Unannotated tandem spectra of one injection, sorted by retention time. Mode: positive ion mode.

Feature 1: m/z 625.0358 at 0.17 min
# m/z Abund
1 622.0287 999
2 623.0314 180
3 540.0059 119
4 477.9880 46
5 558.0173 41
6 393.9711 28
7 475.9940 27
8 455.9856 26
9 413.9755 21
10 331.9514 18
11 415.9720 18
12 541.0082 16
13 351.9596 13

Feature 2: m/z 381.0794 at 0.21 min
# m/z Abund
1 203.0524 999
2 381.0797 343
3 200.0445 123
4 191.0393 111
5 186.9695 102
6 174.9690 96
7 161.0274 87
8 234.9877 78
9 155.0255 44
10 173.0262 41
11 198.9697 37
12 219.0280 35
13 127.0392 32
14 253.0002 32

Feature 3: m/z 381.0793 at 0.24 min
# m/z Abund
1 203.0527 999
2 381.0775 232
3 200.0435 211
4 191.0386 94
5 175.1079 90
6 186.9686 79
7 190.1054 72
8 161.0274 58
9 158.0821 57
10 204.0573 57
11 248.0594 57
12 219.0197 56
13 127.0372 55
14 208.1191 52

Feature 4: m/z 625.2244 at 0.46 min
# m/z Abund
1 622.0292 999
2 623.0320 242
3 540.0063 126
4 558.0166 47
5 477.9883 46
6 393.9711 27
7 475.9933 27
8 455.9866 22
9 541.0091 20
10 415.9697 20
11 217.0486 18
12 413.9757 17
13 175.1079 17
14 331.9536 16

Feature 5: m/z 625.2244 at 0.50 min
# m/z Abund
1 622.0290 999
2 623.0317 239
3 540.0065 136
4 477.9893 53
5 558.0172 46
6 475.9933 34
7 393.9696 30
8 455.9874 27
9 541.0063 24
10 415.9736 22
11 217.0489 20
12 331.9532 18
13 413.9776 18
14 175.1063 16

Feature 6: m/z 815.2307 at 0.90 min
# m/z Abund
1 188.0712 999
2 205.0966 257
3 443.0978 248
4 305.0666 205
5 146.0582 139
6 139.0368 132
7 425.0901 131
8 263.0540 125
9 287.0553 112
10 275.0550 110
11 189.0758 102
12 127.0373 98
13 307.0796 88
14 306.0707 74

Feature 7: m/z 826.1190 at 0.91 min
# m/z Abund
1 622.0294 999
2 188.0703 263
3 623.0304 179
4 205.0971 109
5 189.0751 29
6 624.0359 24
7 146.0607 18
8 206.0998 13
9 644.0170 13
10 203.0515 12
11 305.0688 11
12 540.0085 11
13 144.0850 10

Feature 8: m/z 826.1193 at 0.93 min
# m/z Abund
1 622.0295 999
2 188.0695 250
3 623.0316 172
4 205.0948 98
5 203.0524 37
6 189.0754 37
7 624.0337 30
8 206.1006 26
9 540.0024 23
10 146.0550 17
11 633.1287 16

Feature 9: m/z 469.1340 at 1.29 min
# m/z Abund
1 139.0388 999
2 140.0387 130
3 163.0400 126
4 151.0401 117
5 181.0493 102
6 169.0449 66
7 152.0448 51

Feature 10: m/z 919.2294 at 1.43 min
# m/z Abund
1 307.0807 999
2 139.0385 659
3 308.0846 174
4 181.0485 89
5 169.0492 81
6 289.0699 77
7 151.0389 73
8 140.0416 56
9 163.0381 23
10 309.0852 21
11 290.0732 13

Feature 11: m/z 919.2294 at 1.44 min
# m/z Abund
1 307.0809 999
2 139.0384 770
3 308.0846 173
4 181.0491 113
5 169.0487 87
6 289.0702 86
7 151.0387 83
8 140.0417 58
9 163.0386 25
10 309.0865 23
11 290.0729 16
12 182.0536 11

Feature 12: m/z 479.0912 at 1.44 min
# m/z Abund
1 139.0385 999
2 363.0388 223
3 381.0509 123
4 140.0414 103
5 225.0042 90
6 243.0181 89
7 261.0257 74
8 257.0379 65
9 345.0258 62
10 163.0378 62
11 289.0697 52
12 335.0556 48
13 364.0405 40
14 357.0228 35

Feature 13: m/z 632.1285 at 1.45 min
# m/z Abund
1 139.0384 999
2 329.0627 750
3 307.0813 441
4 363.0397 167
5 181.0495 136
6 381.0479 106
7 335.0590 105
8 330.0694 85
9 326.0531 81
10 531.0801 70
11 289.0710 69
12 169.0498 69
13 140.0424 67
14 344.0685 65

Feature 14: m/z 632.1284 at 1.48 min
# m/z Abund
1 139.0379 999
2 329.0621 751
3 307.0805 363
4 363.0379 227
5 181.0496 129
6 335.0582 106
7 330.0650 104
8 381.0494 103
9 140.0410 101
10 151.0381 95
11 326.0558 93
12 137.0213 84
13 393.0483 80
14 289.0699 75

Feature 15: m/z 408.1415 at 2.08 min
# m/z Abund
1 232.0717 999
2 241.0762 994
3 217.0691 597
4 320.1063 363
5 204.0623 246
6 166.0444 225
7 195.0869 165
8 287.0672 162
9 175.0492 127
10 144.0373 125
11 223.0664 124
12 153.0416 121
13 235.0797 116
14 194.0785 108

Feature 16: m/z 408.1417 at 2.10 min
# m/z Abund
1 241.0766 999
2 232.0711 856
3 217.0693 602
4 320.1062 287
5 204.0617 257
6 166.0447 190
7 175.0502 166
8 144.0366 131
9 235.0797 128
10 210.0766 124
11 287.0660 124
12 223.0663 122
13 195.0871 120
14 153.0408 115

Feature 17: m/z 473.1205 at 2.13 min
# m/z Abund
1 315.0603 999
2 297.0506 630
3 84.9602 496
4 279.0376 228
5 195.0858 169
6 316.0632 126
7 102.9706 83
8 120.9811 83
9 283.0641 53
10 298.0502 50
11 287.0647 37

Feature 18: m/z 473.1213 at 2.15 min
# m/z Abund
1 315.0602 999
2 297.0504 585
3 84.9595 344
4 279.0381 203
5 195.0866 133
6 316.0603 121
7 102.9683 89
8 298.0500 88
9 287.0641 42

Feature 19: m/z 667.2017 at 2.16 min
# m/z Abund
1 315.0606 999
2 297.0495 652
3 279.0406 166
4 316.0630 121
5 298.0514 98
6 473.1203 68
7 84.9599 48
8 195.0864 47
9 491.1295 34
10 102.9698 26
11 280.0444 25
12 474.1248 23
13 319.0519 20
14 318.0397 16

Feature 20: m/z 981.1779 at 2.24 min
# m/z Abund
1 195.0865 999
2 785.1385 155
3 196.0894 143
4 786.1439 76
5 138.0633 58
6 277.0294 37

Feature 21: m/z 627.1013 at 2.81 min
# m/z Abund
1 624.0325 999
2 625.0346 130
3 542.0082 116
4 623.0385 96
5 153.0165 78
6 139.0372 70
7 622.0244 53
8 195.0870 51
9 479.9914 43

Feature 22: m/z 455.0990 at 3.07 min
# m/z Abund
1 139.0386 999
2 347.0425 242
3 365.0534 161
4 227.0213 127
5 197.0118 120
6 245.0317 105
7 140.0400 69
8 329.0308 68
9 310.0580 60
10 153.0190 59
11 233.0483 57
12 221.0493 53
13 209.0119 51
14 179.0001 51

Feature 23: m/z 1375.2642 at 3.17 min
# m/z Abund
1 139.0384 999
2 289.0704 401
3 459.0923 399
4 151.0382 245
5 460.0954 97
6 307.0812 92
7 153.0178 78
8 140.0419 69
9 290.0737 59
10 152.0414 21
11 163.0385 20
12 461.0966 20
13 181.0497 15
14 308.0850 13

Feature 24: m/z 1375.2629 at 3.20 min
# m/z Abund
1 139.0384 999
2 459.0923 377
3 289.0703 373
4 151.0384 236
5 307.0808 98
6 460.0958 89
7 153.0171 79
8 140.0417 71
9 290.0746 58
10 152.0417 18
11 163.0378 18
12 461.0983 17
13 181.0490 15
14 308.0851 14

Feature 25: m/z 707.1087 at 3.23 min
# m/z Abund
1 139.0388 999
2 289.0711 616
3 290.0720 180
4 163.0398 177
5 515.0494 175
6 345.0302 166
7 363.0364 165
8 151.0387 137
9 205.0512 123
10 153.0158 122
11 685.0750 120
12 497.0388 120
13 140.0425 111
14 547.0402 79

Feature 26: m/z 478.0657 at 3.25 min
# m/z Abund
1 195.0866 999
2 138.0669 105
3 155.1431 100
4 196.0891 62
5 139.0389 60
6 173.1535 42
7 307.1132 30
8 319.0427 28
9 153.0182 24
10 137.1336 18

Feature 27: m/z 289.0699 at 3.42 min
# m/z Abund
1 287.0544 999
2 139.0368 165
3 269.0471 69
4 187.0404 44
5 241.0482 40
6 153.0193 35
7 213.0583 33
8 203.0303 28

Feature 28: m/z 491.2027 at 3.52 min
# m/z Abund
1 165.0537 999
2 317.1008 462
3 175.1070 361
4 158.0809 151
5 166.0585 146
6 123.0428 118
7 147.0420 96
8 318.1025 96
9 176.1086 36
10 84.0417 36
11 153.0188 35
12 159.0835 35
13 207.0629 35
14 177.0512 32

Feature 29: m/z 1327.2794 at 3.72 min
# m/z Abund
1 123.0433 999
2 443.0977 380
3 273.0755 352
4 151.0387 250
5 291.0865 222
6 139.0382 166
7 153.0184 153
8 444.0986 107
9 124.0485 60
10 274.0793 53
11 292.0910 51
12 303.0506 36
13 287.0534 29
14 409.0873 25

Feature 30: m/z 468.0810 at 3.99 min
# m/z Abund
1 361.0221 999
2 379.0331 791
3 287.0546 484
4 308.0286 464
5 309.0369 304
6 362.0281 174
7 343.0140 141
8 325.0003 117
9 185.0421 114
10 303.0545 106
11 380.0342 103
12 288.0536 99
13 344.0135 80
14 363.0255 56

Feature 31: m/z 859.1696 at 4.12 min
# m/z Abund
1 441.0784 999
2 309.0386 297
3 442.0873 208
4 287.0570 101
5 310.0408 97
6 153.0179 75
7 443.0912 65
8 439.2290 49
9 139.0341 45
10 155.0332 41

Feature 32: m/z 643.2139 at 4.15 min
# m/z Abund
1 165.0547 999
2 123.0431 857
3 175.1070 786
4 149.0594 668
5 317.1031 539
6 177.0542 331
7 158.0799 301
8 469.1134 265
9 318.1066 176
10 299.0893 143
11 166.0578 100
12 287.0499 92
13 470.1156 86
14 243.1328 83

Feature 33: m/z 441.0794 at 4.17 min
# m/z Abund
1 233.0782 999
2 361.0228 280
3 379.0337 271
4 309.0362 224
5 441.0786 191
6 308.0291 125
7 343.0096 112
8 287.0540 85
9 380.0381 82
10 234.0819 79
11 153.0223 53
12 123.0432 51
13 362.0262 45
14 439.2300 43

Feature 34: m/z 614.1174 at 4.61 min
# m/z Abund
1 147.0431 999
2 331.0795 367
3 379.0325 356
4 287.0551 317
5 361.0247 249
6 309.0347 226
7 308.0292 195
8 611.2427 153
9 148.0466 144
10 414.1630 107
11 612.2494 77
12 362.0267 70
13 119.0498 69
14 326.0542 66

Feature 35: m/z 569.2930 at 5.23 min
# m/z Abund
1 569.2928 999
2 567.2767 95
3 259.0835 47

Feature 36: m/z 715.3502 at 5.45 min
# m/z Abund
1 715.3508 999
2 184.0721 66
3 273.1812 52
4 553.2902 51
5 713.3459 47
6 195.0877 44

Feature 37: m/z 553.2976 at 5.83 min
# m/z Abund
1 551.2837 999
2 553.2991 280
3 195.0885 154
4 184.0751 48
5 499.2456 44
6 331.1861 42

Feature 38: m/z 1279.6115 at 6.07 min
# m/z Abund
1 419.3317 999
2 437.3416 935
3 131.0487 495
4 407.3296 480
5 163.0594 447
6 497.3642 445
7 147.0649 417
8 438.3445 363
9 479.3535 322
10 141.0184 280
11 421.3438 273
12 420.3366 252
13 191.1784 216
14 401.3167 215

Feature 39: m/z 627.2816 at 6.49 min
# m/z Abund
1 627.2814 999
2 624.0367 342
3 567.2622 149
4 568.2623 86
5 625.0296 80
6 542.0206 38

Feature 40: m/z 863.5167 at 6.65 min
# m/z Abund
1 863.5126 999
2 861.4954 822
3 184.0734 190
4 860.4913 93
5 535.2879 61
6 569.2855 56

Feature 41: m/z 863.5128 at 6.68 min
# m/z Abund
1 863.5137 999
2 861.4965 561
3 184.0721 123
4 535.2889 61
5 860.4929 60
6 569.2924 42
7 536.2951 36
8 859.4796 27
9 131.0466 23
10 570.3040 19

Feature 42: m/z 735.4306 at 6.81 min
# m/z Abund
1 735.4315 999
2 535.2866 90
3 441.2048 87
4 536.2824 55
5 184.0744 46

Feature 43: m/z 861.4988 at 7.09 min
# m/z Abund
1 861.4988 999
2 859.4775 233
3 184.0744 154
4 858.4839 81
5 857.4692 70
6 551.2797 57

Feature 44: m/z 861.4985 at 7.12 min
# m/z Abund
1 861.4984 999
2 859.4865 305
3 184.0731 238
4 858.4703 80
5 313.2720 78
6 535.2863 57
7 551.2810 49

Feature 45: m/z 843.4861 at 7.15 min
# m/z Abund
1 843.4863 999
2 184.0724 382
3 549.2622 71
4 313.2737 62
5 535.2893 47
6 335.2547 47
7 291.1972 39
8 331.1830 35
9 841.4528 32

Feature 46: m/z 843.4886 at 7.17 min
# m/z Abund
1 843.4886 999
2 184.0727 477
3 291.1946 112
4 549.2690 97
5 535.2936 66
6 313.2723 63
7 840.4570 42
8 841.4646 40
9 603.4640 39
10 273.1865 36

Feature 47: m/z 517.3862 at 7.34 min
# m/z Abund
1 517.3878 999
2 515.3690 378
3 483.3454 85
4 454.3347 26
5 514.3532 25

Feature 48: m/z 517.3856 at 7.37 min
# m/z Abund
1 517.3872 999
2 515.3685 429
3 497.3650 87
4 483.3499 53
5 331.2195 48
6 313.2126 39
7 514.3578 34

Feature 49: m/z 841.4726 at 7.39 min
# m/z Abund
1 841.4669 999
2 184.0719 310
3 535.2853 124
4 363.2152 84
5 335.2586 60
6 547.2482 57
7 267.1540 48
8 839.4684 48
9 661.4614 43

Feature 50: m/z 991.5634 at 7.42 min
# m/z Abund
1 991.5617 999
2 335.2590 73
3 697.3392 42
4 184.0740 39
5 529.3560 33

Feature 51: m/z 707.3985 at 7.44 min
# m/z Abund
1 707.3983 999
2 519.2910 146
3 429.1690 57
4 520.2918 56
5 184.0728 51
6 705.3755 45

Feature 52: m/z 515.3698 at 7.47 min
# m/z Abund
1 515.3704 999
2 513.3530 682
3 497.3564 118
4 483.3459 116

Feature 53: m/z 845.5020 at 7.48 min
# m/z Abund
1 845.5003 999
2 843.4899 163
3 184.0733 157
4 365.2312 150
5 313.2772 88
6 535.2846 82
7 551.2744 52
8 275.1956 49
9 273.1801 47
10 603.4592 46
11 291.1933 43
12 289.1794 36
13 842.4963 35

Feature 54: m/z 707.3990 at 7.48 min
# m/z Abund
1 707.3993 999
2 705.4045 357
3 184.0722 149
4 519.2884 98
5 429.1779 73
6 401.2208 51

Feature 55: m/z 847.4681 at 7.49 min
# m/z Abund
1 847.4671 999
2 845.5012 714
3 591.2299 60
4 313.2756 54
5 184.0721 39
6 535.2864 25
7 551.2860 23
8 603.4637 23
9 592.2212 22
10 275.2000 20
11 685.4162 19
12 844.4899 18
13 659.3605 17
14 536.2934 17

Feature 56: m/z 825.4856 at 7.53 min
# m/z Abund
1 184.0720 999
2 245.1351 257
3 313.2746 157
4 483.3663 107
5 227.1288 101
6 335.2534 84
7 189.1107 83
8 273.1911 71
9 603.3848 70
10 124.9972 55
11 171.1027 53
12 823.5161 53
13 228.1305 51
14 822.5390 51

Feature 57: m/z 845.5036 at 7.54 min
# m/z Abund
1 845.5033 999
2 551.2820 64
3 843.4890 63
4 535.2853 52
5 313.2747 50
6 184.0735 45
7 536.2900 27
8 273.1848 21
9 552.2789 20
10 291.1913 18
11 365.2291 18
12 842.4844 16
13 587.4615 16
14 275.2038 14

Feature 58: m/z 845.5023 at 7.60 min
# m/z Abund
1 845.5020 999
2 843.4863 138
3 184.0745 90
4 535.2863 67
5 551.2767 66
6 313.2749 64
7 536.2996 44
8 273.1837 29
9 842.5247 23

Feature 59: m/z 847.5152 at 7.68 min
# m/z Abund
1 847.5164 999
2 845.5027 499
3 313.2734 214
4 844.4885 179
5 184.0713 142
6 519.2906 117
7 365.2323 106
8 273.1850 99
9 275.1980 91
10 603.4606 70
11 843.4952 68
12 291.1947 64
13 349.2421 60
14 133.1003 50

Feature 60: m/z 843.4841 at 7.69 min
# m/z Abund
1 843.4881 999
2 313.2738 407
3 184.0715 273
4 841.4844 208
5 603.4684 190
6 519.2814 171
7 239.2368 118
8 351.2107 110
9 291.1927 102

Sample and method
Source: Camellia sinensis
Instrument: maXis
Run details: treatment: no brewing (dry leaves); method: C18 RP-UHPLC, maXis Impact HD, ESI positive; brand: Numi; material: dry tea leaves; strain: White tea; extract: ethanol-water (19:1)
Dataset: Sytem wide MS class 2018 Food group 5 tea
